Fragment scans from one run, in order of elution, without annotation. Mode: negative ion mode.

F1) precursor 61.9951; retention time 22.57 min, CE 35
60.9919	1
61.9872	100
61.9953	57

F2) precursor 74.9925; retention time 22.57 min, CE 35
74.9926	100

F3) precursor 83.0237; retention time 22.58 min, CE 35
56.0004	1
65.0132	2
65.9973	1
68.0005	1
83.0238	100

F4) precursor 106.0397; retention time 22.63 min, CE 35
64.0180	10
65.0133	15
79.0289	1
106.0399	100

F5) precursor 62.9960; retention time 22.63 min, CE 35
60.9918	1
62.9961	100

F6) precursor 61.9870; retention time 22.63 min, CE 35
60.9919	1
61.9871	100
61.9952	58

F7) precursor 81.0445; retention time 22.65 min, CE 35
63.9077	1
64.0180	5
65.0133	17
81.0445	100

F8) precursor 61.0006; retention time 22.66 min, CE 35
60.9918	100

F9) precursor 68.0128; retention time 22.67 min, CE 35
50.0024	35
65.9973	3
68.0129	100

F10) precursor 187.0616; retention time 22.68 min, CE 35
65.0133	6
65.9974	4
74.9926	20
81.0447	4
90.9699	6
106.0398	10
120.0557	6
132.9833	10
147.0667	12
148.0508	11
148.9610	100
149.9618	5
162.0664	11
174.9403	10

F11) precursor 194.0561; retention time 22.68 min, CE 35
65.0132	52
109.0395	100
110.0349	59
137.1688	50
167.9154	47
191.9749	97
194.0560	81

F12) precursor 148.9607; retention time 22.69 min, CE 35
74.9925	58
106.0399	6
148.9609	100

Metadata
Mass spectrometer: Q Exactive
Study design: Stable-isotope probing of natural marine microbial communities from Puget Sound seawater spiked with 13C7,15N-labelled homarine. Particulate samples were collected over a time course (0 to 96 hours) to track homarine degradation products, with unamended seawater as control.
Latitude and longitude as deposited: 48.15 N, 123.01 W
Time: 96 hours
Setting: Puget Sound seawater, 8 m depth, summer
Method: HILIC negative mode DDA
Material: marine particulate matter on filter
Treatment: 13C7,15N-labelled homarine
Dose: 90 nM
Title: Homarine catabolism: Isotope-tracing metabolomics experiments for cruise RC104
